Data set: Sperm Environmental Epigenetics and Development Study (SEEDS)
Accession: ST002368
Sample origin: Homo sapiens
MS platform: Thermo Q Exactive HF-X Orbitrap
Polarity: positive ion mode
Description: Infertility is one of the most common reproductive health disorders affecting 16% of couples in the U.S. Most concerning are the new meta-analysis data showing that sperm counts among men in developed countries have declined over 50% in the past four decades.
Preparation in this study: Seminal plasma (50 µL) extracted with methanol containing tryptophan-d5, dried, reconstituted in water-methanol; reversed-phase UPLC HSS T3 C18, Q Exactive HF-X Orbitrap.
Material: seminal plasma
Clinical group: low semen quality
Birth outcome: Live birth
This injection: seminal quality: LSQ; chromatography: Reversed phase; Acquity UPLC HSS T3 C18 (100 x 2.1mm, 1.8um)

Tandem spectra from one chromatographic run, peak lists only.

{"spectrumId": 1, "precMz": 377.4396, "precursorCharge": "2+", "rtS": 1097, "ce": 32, "masses": [278.9435,296.9550,316.9591,328.4047,340.4013,349.4077,349.9076,356.4151,358.4106,358.9113], "heights": [18,24,17,17,34,100,47,25,26,17]}

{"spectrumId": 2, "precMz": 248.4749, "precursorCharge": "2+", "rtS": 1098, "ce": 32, "masses": [146.9748,147.9909,159.0650,188.0230,189.0065,220.4441,227.4521,229.4500,233.1530,236.4576], "heights": [44,28,64,56,33,58,100,28,29,37]}

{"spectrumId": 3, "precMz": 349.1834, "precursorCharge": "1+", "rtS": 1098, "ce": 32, "masses": [80.9474,139.0148,199.8716,200.8784,216.8724,218.8897,272.9828,302.9462,320.9579,349.1827], "heights": [1,2,1,5,4,5,6,5,9,100]}

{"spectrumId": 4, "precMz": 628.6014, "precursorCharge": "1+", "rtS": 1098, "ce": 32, "masses": [57.0699,79.0544,91.0543,95.0859,119.0871,280.2792,341.3058,342.3134,597.4457,628.6011], "heights": [4,3,5,7,4,3,6,6,7,100]}

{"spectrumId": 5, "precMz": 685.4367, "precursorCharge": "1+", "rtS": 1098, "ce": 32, "masses": [90.0383,149.8887,184.0715,452.8701,670.4268,685.4327], "heights": [1,1,2,1,1,100]}

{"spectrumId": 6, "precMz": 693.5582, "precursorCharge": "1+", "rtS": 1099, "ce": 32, "masses": [77.0568,77.0664,147.1161,184.0739,302.8059,325.2134,369.3528,693.5615], "heights": [5,3,5,23,9,64,4,100]}

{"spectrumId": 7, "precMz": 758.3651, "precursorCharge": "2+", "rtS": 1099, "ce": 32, "masses": [125.0000,184.0735], "heights": [5,100]}

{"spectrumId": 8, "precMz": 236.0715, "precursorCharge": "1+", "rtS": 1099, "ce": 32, "masses": [51.9402,83.9296,107.9618,125.9717,130.9434,174.0062,175.9990,176.0236,189.9575,207.9682], "heights": [20,21,100,41,18,76,25,34,18,18]}

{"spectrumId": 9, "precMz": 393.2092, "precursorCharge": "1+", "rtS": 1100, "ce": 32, "masses": [252.1944,266.9835,302.7975,349.4006,356.4128,367.1978,393.2071], "heights": [1,2,3,1,1,2,100]}

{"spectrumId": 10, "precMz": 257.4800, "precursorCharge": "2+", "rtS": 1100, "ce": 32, "masses": [125.0271,180.9619,194.9781,196.9561,202.8865,210.9724,217.8858,218.8820,224.9881,227.4538], "heights": [38,88,45,60,48,100,41,32,35,25]}

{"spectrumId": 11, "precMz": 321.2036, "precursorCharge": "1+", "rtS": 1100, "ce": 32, "masses": [188.8792,204.8732,205.8787,206.8887,220.8699,221.8828,222.8828,288.9294,306.9405,321.2030], "heights": [36,53,15,77,34,20,80,16,90,100]}

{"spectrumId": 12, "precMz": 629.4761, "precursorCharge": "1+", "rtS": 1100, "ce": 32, "masses": [105.8982,302.7904,597.4531], "heights": [18,30,100]}

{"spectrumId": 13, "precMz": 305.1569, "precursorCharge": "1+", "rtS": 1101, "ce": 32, "masses": [67.9350,201.8655,202.8732,203.8798,218.8681,219.8746,220.8839,234.8995,290.9622,305.1576], "heights": [15,16,40,13,46,17,59,11,18,100]}

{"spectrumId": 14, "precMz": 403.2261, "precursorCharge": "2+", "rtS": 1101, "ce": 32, "masses": [79.0544,81.0701,91.0540,95.0860,216.9548,229.9401,266.2864,283.2641,306.9879,364.2641], "heights": [74,100,93,76,77,73,85,73,61,90]}

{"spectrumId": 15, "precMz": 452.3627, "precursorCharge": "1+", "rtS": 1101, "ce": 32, "masses": [184.0735,186.0661,201.8664,202.8729,203.8814,218.8664,220.8838,275.9380,302.7722,452.3635], "heights": [3,4,1,1,2,1,1,2,1,100]}

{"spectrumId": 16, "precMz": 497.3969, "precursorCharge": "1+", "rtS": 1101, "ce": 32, "masses": [203.8820,289.9213,302.7933,316.8077,451.9029,454.8947,455.8973,468.9099,469.9146,497.3976], "heights": [2,2,3,2,2,11,3,2,3,100]}

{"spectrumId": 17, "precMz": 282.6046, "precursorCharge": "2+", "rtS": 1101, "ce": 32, "masses": [59.9305,89.0597,181.9263,211.8793,228.9418,229.9387,250.1783,267.8694,267.9639,306.9857], "heights": [26,28,29,38,45,27,44,27,100,27]}

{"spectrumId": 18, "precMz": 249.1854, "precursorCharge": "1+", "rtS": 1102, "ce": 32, "masses": [96.9380,115.0750,116.9849,146.9750,147.9904,189.0085,227.9519,233.1526,235.0178,249.1860], "heights": [1,1,2,3,3,3,3,9,2,100]}

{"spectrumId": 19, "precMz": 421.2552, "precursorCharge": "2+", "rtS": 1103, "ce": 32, "masses": [86.0964,125.0002,163.0157,184.0734,189.0051,364.1811,419.2550,478.3289,479.3320,528.3460], "heights": [49,17,19,42,10,28,13,100,21,11]}

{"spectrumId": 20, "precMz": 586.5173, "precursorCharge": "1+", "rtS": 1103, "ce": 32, "masses": [65.1642,65.1724,146.6156,242.1711,586.5174], "heights": [3,2,1,1,100]}

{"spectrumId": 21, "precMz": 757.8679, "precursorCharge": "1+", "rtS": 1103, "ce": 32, "masses": [86.0965,104.1068,124.9995,146.9817,184.0735,405.8766,439.9166,574.5062,598.8873,612.8857], "heights": [13,4,5,9,100,5,7,4,7,6]}

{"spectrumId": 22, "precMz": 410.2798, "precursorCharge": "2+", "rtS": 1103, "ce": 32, "masses": [86.0965,184.0736,259.0009,293.1517,294.1595,300.1579,384.7607,385.2611,385.7608,394.7651], "heights": [11,100,9,22,13,7,22,32,47,11]}

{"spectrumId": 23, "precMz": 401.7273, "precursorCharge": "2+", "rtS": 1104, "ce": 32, "masses": [86.0961,184.0735,259.0021,283.2609,293.1524,294.1541,312.2976,385.2686,385.7617,386.2612], "heights": [15,100,11,10,17,13,11,29,44,13]}

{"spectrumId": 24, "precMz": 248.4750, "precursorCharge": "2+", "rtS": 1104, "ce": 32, "masses": [146.9736,147.9906,159.0653,188.0219,220.4447,227.4523,227.9519,229.4489,234.0295,236.4564], "heights": [40,34,52,65,54,100,31,27,37,55]}

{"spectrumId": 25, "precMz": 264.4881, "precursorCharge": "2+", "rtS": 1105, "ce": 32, "masses": [146.9747,220.4443,227.4518,227.9519,234.4595,234.9606,236.4570,236.9554,243.4645,289.9187], "heights": [20,23,100,36,50,16,43,13,14,15]}

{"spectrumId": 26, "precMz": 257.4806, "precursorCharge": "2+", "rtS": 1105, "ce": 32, "masses": [125.0267,180.9614,194.9770,196.9563,202.8860,210.9712,217.8844,218.8831,219.8797,224.9877], "heights": [44,80,39,72,54,100,34,41,23,28]}

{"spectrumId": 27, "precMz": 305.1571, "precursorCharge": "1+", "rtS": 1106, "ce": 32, "masses": [67.9350,201.8652,202.8732,203.8796,218.8681,219.8748,220.8839,234.8994,290.9620,305.1579], "heights": [16,18,43,13,50,19,67,10,18,100]}

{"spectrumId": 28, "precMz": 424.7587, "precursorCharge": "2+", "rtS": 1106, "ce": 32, "masses": [71.0856,85.1009,86.0965,104.1071,125.0000,140.9829,184.0734,386.1630,464.3497,465.3576], "heights": [9,6,30,10,11,6,100,5,61,10]}

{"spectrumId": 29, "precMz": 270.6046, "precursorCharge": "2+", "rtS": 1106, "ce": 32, "masses": [110.9562,198.8802,199.8892,200.8969,201.8929,214.9124,216.8899,218.8915,224.9509,228.9389], "heights": [42,49,47,100,37,79,70,52,42,43]}

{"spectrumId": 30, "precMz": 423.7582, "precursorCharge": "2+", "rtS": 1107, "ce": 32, "masses": [71.0854,85.1010,86.0964,104.1071,124.9998,184.0739,382.1682,383.1676,464.3493,465.3517], "heights": [19,13,34,19,14,34,22,64,100,19]}

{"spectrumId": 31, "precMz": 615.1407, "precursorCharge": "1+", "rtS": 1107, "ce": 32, "masses": [77.0607,138.0740,266.2849,562.3796,615.1381], "heights": [2,2,4,3,100]}

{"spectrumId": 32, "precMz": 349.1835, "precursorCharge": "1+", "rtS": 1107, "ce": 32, "masses": [139.0150,200.8786,216.8750,218.8905,272.9811,302.8150,302.9470,320.9611,321.9535,349.1828], "heights": [2,6,4,5,7,1,6,8,1,100]}

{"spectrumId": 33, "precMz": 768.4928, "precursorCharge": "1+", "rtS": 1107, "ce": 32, "masses": [86.0963,124.9376,125.0005,142.9479,167.9798,184.0735,185.0762,185.9906,226.0219,768.4919], "heights": [14,34,8,7,51,100,12,14,8,54]}

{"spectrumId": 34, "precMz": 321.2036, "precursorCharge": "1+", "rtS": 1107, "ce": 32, "masses": [188.8778,202.8769,204.8723,206.8887,218.8886,220.8685,222.8828,288.9319,306.9397,321.2038], "heights": [40,22,62,92,22,26,87,19,100,97]}

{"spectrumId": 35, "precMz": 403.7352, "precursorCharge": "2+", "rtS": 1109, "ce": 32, "masses": [57.0702,71.0858,79.0536,81.0697,85.1012,93.0697,95.0851,124.0159,384.1652,497.2245], "heights": [100,92,56,73,69,64,64,72,63,59]}

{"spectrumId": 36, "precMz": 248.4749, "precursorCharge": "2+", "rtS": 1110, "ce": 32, "masses": [96.9375,146.9749,147.9909,159.0645,188.0223,220.4449,227.4514,227.9528,236.4575,289.9207], "heights": [27,36,29,53,55,39,100,34,46,29]}

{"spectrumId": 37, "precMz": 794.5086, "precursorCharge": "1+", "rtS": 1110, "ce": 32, "masses": [86.0965,125.0000,184.0736,185.0767], "heights": [11,8,100,16]}

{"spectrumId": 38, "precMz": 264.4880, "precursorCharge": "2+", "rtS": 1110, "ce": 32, "masses": [146.9745,220.4440,227.4515,227.9518,234.4594,234.9600,236.4569,236.9565,243.4651,289.9171], "heights": [18,21,100,33,44,16,42,12,20,17]}

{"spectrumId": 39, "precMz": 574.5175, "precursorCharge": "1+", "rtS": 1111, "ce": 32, "masses": [63.8305,63.8390,574.5175], "heights": [3,1,100]}

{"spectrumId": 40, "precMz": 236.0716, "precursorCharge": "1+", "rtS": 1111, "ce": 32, "masses": [83.9295,105.0337,106.9637,107.9617,108.9593,125.9727,127.9683,174.0059,175.9981,176.0227], "heights": [18,17,17,100,24,38,18,69,21,32]}

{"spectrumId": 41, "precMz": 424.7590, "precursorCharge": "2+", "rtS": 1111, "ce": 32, "masses": [71.0853,86.0964,104.1069,125.0011,184.0739,281.1360,302.8098,365.1938,462.3269,464.3497], "heights": [10,32,11,11,100,10,11,39,9,47]}

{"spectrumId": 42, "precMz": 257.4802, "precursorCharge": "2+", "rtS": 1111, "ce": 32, "masses": [125.0266,180.9609,194.9765,196.9562,202.8859,210.9715,217.8821,218.8796,219.8824,224.9884], "heights": [42,76,48,70,56,100,36,51,22,37]}

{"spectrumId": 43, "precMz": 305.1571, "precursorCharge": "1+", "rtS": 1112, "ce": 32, "masses": [67.9351,201.8654,202.8734,203.8795,218.8681,219.8752,220.8840,234.9001,290.9626,305.1580], "heights": [16,19,45,15,54,19,69,11,21,100]}

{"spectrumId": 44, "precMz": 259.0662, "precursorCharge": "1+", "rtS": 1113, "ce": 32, "masses": [167.0196,183.0165,185.0294,197.0309,201.8657,215.0402,218.8688,219.8766,227.0536,245.0508], "heights": [11,6,31,11,9,100,23,21,8,100]}

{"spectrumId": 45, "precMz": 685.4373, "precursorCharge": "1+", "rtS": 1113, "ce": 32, "masses": [86.0951,184.0742,249.0958,312.3660,685.4289], "heights": [1,2,1,1,100]}

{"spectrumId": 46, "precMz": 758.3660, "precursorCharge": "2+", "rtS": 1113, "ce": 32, "masses": [125.0001,184.0735,185.0766], "heights": [5,100,3]}

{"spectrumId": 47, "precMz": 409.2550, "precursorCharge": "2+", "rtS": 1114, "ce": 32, "masses": [86.0964,125.0002,163.0154,184.0736,190.0031,340.1808,341.1804,478.3296,479.3347,504.3438], "heights": [36,15,17,21,10,59,7,100,20,16]}

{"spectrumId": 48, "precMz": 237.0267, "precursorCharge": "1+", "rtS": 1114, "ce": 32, "masses": [71.0494,93.9357,106.9436,108.9594,150.9899,191.0195,207.0676,209.0345,222.9527,223.0639], "heights": [25,13,49,100,14,17,11,15,16,61]}

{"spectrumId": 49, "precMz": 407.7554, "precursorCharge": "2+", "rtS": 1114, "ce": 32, "masses": [86.0964,125.0000,184.0735,335.1679,336.1853,337.1819,355.1933,398.7682,478.3291,479.3342], "heights": [48,17,77,26,28,73,27,33,100,22]}

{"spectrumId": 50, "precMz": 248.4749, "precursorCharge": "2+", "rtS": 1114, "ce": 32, "masses": [146.9740,147.9906,159.0652,188.0219,220.4447,227.4513,227.9520,234.0265,236.4569,289.9188], "heights": [36,25,46,58,43,100,29,24,35,22]}

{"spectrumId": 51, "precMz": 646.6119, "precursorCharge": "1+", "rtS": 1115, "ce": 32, "masses": [52.3765,56.7205,71.8414,161.2020,178.9719,646.6123], "heights": [3,2,4,3,2,100]}

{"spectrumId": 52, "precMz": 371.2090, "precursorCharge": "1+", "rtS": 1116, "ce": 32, "masses": [185.0121,189.0057,202.8736,203.0220,218.8685,220.8840,304.9424,310.9324,322.9523,339.1833], "heights": [42,58,76,31,44,46,88,61,100,48]}

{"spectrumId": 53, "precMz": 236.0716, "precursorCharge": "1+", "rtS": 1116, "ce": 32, "masses": [83.9298,106.9641,107.9617,108.9590,125.9716,127.9681,174.0060,175.9977,176.0227,221.9514], "heights": [19,19,100,25,42,18,90,24,44,19]}

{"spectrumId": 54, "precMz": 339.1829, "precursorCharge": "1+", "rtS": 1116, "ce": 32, "masses": [174.9904,185.0114,189.0059,202.8737,218.8679,220.8843,304.9408,310.9307,322.9522,328.9422], "heights": [27,31,51,95,60,100,65,98,84,38]}

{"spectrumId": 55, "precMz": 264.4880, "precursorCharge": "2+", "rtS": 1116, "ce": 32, "masses": [146.9744,220.4432,227.4516,227.9519,234.4591,234.9610,236.4567,236.9568,243.4650,289.9192], "heights": [18,23,100,34,44,16,43,16,17,15]}

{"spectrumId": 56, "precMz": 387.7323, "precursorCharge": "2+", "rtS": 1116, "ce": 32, "masses": [57.0703,71.0856,83.0853,85.1009,95.0856,213.9519,215.9574,216.9544,271.9833,272.9816], "heights": [81,65,35,31,49,40,53,100,71,37]}

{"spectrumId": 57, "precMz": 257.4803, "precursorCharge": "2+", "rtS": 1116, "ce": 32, "masses": [125.0268,166.9460,180.9612,194.9765,196.9569,202.8867,210.9729,217.8820,218.8804,224.9895], "heights": [52,22,82,40,89,61,100,36,60,42]}

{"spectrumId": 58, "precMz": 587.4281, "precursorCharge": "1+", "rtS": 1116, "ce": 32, "masses": [245.1151,302.8010,347.1444,501.3540,525.3953,531.3666,554.4481,555.3974,557.4158,587.4296], "heights": [41,8,4,8,17,57,6,6,62,100]}

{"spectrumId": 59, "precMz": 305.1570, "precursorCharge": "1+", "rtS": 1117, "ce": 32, "masses": [67.9350,201.8659,202.8733,203.8800,218.8681,219.8747,220.8839,234.8994,290.9622,305.1577], "heights": [15,17,42,14,53,19,68,10,20,100]}

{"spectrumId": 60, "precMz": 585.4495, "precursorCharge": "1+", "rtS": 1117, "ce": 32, "masses": [241.1554,242.1280,243.1353,510.3826,511.3762,529.3895,539.4387,552.4512,567.4391,585.4495], "heights": [4,13,30,12,19,13,3,52,16,100]}

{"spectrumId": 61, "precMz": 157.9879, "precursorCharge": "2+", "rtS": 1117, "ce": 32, "masses": [81.9354,93.9016,94.8999,102.0913,125.9279,126.9262,143.9384,143.9716,144.9369,161.9488], "heights": [12,81,13,15,68,24,100,14,17,11]}

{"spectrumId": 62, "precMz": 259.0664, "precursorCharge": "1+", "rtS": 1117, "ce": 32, "masses": [167.0197,185.0298,197.0305,201.0258,201.8658,215.0402,218.8695,219.8760,227.0476,245.0511], "heights": [10,31,16,7,8,100,22,23,8,97]}

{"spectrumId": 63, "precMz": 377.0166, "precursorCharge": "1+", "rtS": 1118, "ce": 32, "masses": [202.8735,218.8669,278.9424,296.9527,328.3995,340.4026,348.4097,348.9139,349.4099,358.4147], "heights": [29,17,25,36,22,39,28,22,100,19]}

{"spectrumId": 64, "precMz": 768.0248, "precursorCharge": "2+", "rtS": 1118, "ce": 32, "masses": [146.9814,184.0736,504.3382,577.5201,578.5213,584.5266,627.5357,666.3247,708.5075,958.5184], "heights": [15,100,12,26,11,14,55,11,32,7]}

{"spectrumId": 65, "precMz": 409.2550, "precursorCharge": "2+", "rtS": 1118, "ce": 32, "masses": [86.0965,125.0004,163.0157,184.0733,189.0054,340.1808,419.2588,478.3282,479.3311,504.3456], "heights": [35,8,13,10,8,45,8,100,20,8]}

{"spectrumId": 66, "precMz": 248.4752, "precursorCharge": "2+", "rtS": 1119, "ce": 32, "masses": [146.9744,147.9906,159.0651,188.0234,220.4435,227.4517,227.9509,234.0275,236.4557,289.9178], "heights": [32,25,39,56,46,100,28,23,32,26]}

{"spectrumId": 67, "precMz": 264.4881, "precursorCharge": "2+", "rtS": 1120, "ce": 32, "masses": [146.9747,220.4437,227.4516,227.9523,234.4594,234.9602,236.4570,236.9570,243.4653,289.9189], "heights": [21,23,100,32,44,14,46,17,20,18]}

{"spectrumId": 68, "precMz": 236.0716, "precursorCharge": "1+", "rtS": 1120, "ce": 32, "masses": [51.9405,106.9639,107.9616,108.9599,125.9718,127.9683,174.0060,175.9970,176.0224,208.0488], "heights": [17,18,100,24,36,18,74,18,34,17]}

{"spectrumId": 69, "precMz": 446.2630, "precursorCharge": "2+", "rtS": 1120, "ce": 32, "masses": [86.0965,124.9996,140.9852,155.9628,163.0159,184.0735,189.0057,386.1658,506.3612,507.3662], "heights": [46,17,9,8,16,55,8,7,100,22]}

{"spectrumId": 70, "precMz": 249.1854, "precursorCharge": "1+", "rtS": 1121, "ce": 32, "masses": [96.9380,146.9750,147.9904,189.0081,193.9953,227.9516,233.1536,235.0197,236.9567,249.1865], "heights": [2,4,4,3,1,4,10,2,2,100]}

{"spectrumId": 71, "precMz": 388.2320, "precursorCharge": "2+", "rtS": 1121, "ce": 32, "masses": [80.9484,89.0597,100.9509,134.1163,148.8420,216.9537,237.0737,337.0355,343.3981,356.6757], "heights": [59,90,63,77,60,100,72,60,93,72]}

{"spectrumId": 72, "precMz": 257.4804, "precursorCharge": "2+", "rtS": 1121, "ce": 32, "masses": [125.0258,180.9614,194.9765,196.9561,202.8862,210.9729,217.8829,218.8837,224.9888,227.4527], "heights": [39,83,36,75,49,100,40,41,32,22]}

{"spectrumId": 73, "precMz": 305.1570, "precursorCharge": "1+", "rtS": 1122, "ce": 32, "masses": [67.9350,201.8660,202.8734,203.8804,218.8684,219.8753,220.8840,234.8993,290.9622,305.1581], "heights": [18,21,49,16,54,22,73,12,20,100]}

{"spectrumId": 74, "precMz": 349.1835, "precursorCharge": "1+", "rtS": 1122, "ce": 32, "masses": [80.9477,139.0153,200.8801,216.8734,218.8916,272.9814,302.8114,302.9488,320.9591,349.1828], "heights": [1,2,5,6,5,8,1,7,9,100]}

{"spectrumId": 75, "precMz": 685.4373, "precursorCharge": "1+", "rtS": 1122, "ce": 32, "masses": [184.0734,543.5206,685.4331], "heights": [1,1,100]}

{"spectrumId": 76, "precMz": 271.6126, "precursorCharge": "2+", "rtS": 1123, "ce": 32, "masses": [110.9568,198.8820,199.8860,200.8928,201.8913,214.9135,216.8808,218.8904,224.9501,242.9577], "heights": [84,53,38,84,48,91,63,100,81,48]}

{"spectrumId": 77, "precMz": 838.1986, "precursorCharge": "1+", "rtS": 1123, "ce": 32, "masses": [86.0966,124.9995,146.9825,184.0735,185.0770,186.0791,603.5312,654.6234,778.6035,838.1948], "heights": [17,8,7,100,22,8,7,12,7,18]}

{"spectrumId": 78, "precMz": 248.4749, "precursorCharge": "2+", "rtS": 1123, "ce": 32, "masses": [146.9752,147.9909,159.0648,188.0214,220.4448,227.4522,227.9519,234.0298,236.4581,289.9192], "heights": [35,33,52,68,42,100,36,31,31,30]}

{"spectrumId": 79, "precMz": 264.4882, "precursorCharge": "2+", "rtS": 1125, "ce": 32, "masses": [146.9745,220.4441,227.4518,227.9519,234.4593,234.9589,236.4571,236.9569,243.4650,289.9175], "heights": [18,20,100,35,46,14,44,17,18,17]}

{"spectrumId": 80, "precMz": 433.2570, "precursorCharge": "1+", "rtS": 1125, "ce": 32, "masses": [80.9481,86.0967,90.9768,163.0164,184.0736,203.8758,310.9342,359.1646,404.9172,433.2611], "heights": [7,18,7,9,16,6,6,20,7,100]}

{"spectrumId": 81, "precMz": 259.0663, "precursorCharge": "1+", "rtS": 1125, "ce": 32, "masses": [167.0192,185.0302,197.0301,201.0247,201.8635,215.0402,218.8671,219.8763,227.0521,245.0507], "heights": [10,32,13,7,9,100,23,23,10,98]}

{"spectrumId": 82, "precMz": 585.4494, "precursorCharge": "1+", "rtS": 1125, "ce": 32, "masses": [81.0700,95.0850,109.1011,121.1006,243.1343,279.2677,353.1369,511.3824,552.4512,585.4508], "heights": [4,4,5,3,6,7,3,5,10,100]}

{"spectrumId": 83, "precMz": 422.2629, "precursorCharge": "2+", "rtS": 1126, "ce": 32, "masses": [86.0967,125.0004,163.0155,184.0737,190.0051,340.1796,366.1946,478.3307,504.3444,530.3590], "heights": [64,21,26,47,19,22,44,100,40,22]}

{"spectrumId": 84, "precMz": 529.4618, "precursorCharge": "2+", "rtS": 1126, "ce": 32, "masses": [85.1012,149.0597,167.0708,179.1074,219.1744,233.1900,235.1693,417.3342,487.4509,529.4630], "heights": [8,15,7,8,67,10,80,8,33,100]}

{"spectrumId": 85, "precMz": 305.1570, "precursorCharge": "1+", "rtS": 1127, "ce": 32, "masses": [67.9350,201.8656,202.8732,203.8797,218.8681,219.8750,220.8839,234.8994,290.9628,305.1577], "heights": [18,19,46,16,57,22,74,11,20,100]}

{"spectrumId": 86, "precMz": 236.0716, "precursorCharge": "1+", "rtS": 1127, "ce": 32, "masses": [51.9402,106.9435,106.9631,107.9616,108.9596,125.9719,130.9431,174.0063,176.0219,208.0480], "heights": [20,16,18,100,28,41,17,85,48,18]}

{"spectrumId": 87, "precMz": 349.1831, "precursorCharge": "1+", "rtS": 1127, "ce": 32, "masses": [80.9478,139.0151,200.8784,214.8949,216.8733,218.8894,272.9823,302.9449,320.9587,349.1833], "heights": [1,2,6,1,7,6,6,8,10,100]}

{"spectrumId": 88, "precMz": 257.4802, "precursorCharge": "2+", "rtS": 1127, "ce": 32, "masses": [125.0258,180.9614,194.9775,196.9561,202.8864,210.9719,217.8785,218.8822,219.8836,224.9870], "heights": [35,78,39,70,44,100,28,33,16,37]}

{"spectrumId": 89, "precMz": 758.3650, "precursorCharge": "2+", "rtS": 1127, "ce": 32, "masses": [124.9997,184.0736,302.8045,405.8725,439.9125,584.9031,596.8988,598.8919,599.8892,613.9019], "heights": [5,100,4,4,9,4,9,26,11,4]}

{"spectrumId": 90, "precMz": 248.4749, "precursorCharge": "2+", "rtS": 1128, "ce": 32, "masses": [146.9743,147.9902,159.0662,186.0065,188.0217,189.0062,220.4474,227.4527,234.0281,236.4565], "heights": [40,31,63,27,77,34,45,100,30,59]}

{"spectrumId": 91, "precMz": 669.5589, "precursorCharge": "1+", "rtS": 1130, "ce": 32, "masses": [95.0852,109.1026,135.1190,147.1183,161.1344,264.2735,301.2138,302.7901,369.3539,669.5653], "heights": [3,3,3,3,3,4,46,4,4,100]}

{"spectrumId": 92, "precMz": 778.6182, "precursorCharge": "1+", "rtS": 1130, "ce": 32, "masses": [184.0743,203.0528,598.5592,616.5599,778.6170], "heights": [1,1,1,1,100]}

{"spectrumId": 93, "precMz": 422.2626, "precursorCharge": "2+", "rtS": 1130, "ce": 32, "masses": [86.0965,125.0000,163.0155,184.0736,190.0044,337.1653,338.1653,447.2830,506.3614,507.3651], "heights": [46,15,21,32,11,16,52,13,100,26]}

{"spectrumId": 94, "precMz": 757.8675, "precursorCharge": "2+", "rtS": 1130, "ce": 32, "masses": [184.0738,264.2687,265.2718,439.9174,559.5591,577.5787,598.8899,612.9036,739.6278,757.8669], "heights": [85,100,65,13,11,26,38,16,28,27]}

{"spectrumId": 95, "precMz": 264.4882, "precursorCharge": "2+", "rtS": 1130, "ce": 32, "masses": [146.9745,220.4439,227.4516,227.9517,234.4594,234.9590,236.4571,236.9556,243.4651,289.9193], "heights": [18,27,100,29,46,14,45,16,20,16]}

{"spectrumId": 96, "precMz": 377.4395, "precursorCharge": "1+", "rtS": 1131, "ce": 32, "masses": [278.9419,296.9536,321.3797,328.3994,337.4082,340.4000,349.4081,349.9069,358.4131,358.9147], "heights": [18,23,18,30,18,40,100,58,30,21]}

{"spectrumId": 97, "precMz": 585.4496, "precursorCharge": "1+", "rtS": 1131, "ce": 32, "masses": [80.9479,95.0856,139.0052,243.1360,346.0973,413.0878,511.3678,552.4521,585.4516], "heights": [7,6,6,8,6,6,6,11,100]}

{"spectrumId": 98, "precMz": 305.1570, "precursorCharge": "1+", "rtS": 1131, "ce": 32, "masses": [67.9350,201.8657,202.8734,203.8798,218.8681,219.8746,220.8839,234.9003,290.9629,305.1579], "heights": [18,22,49,15,56,20,76,12,19,100]}

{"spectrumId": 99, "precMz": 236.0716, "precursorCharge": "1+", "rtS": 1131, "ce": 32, "masses": [106.9640,107.9617,108.9594,125.9715,127.9676,174.0062,175.9975,176.0222,207.9675,208.0510], "heights": [18,100,24,35,17,82,21,38,16,17]}

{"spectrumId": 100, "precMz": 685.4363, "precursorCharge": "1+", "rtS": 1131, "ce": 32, "masses": [73.9973,184.0743,512.2621,670.4094,685.4354], "heights": [1,2,1,1,100]}
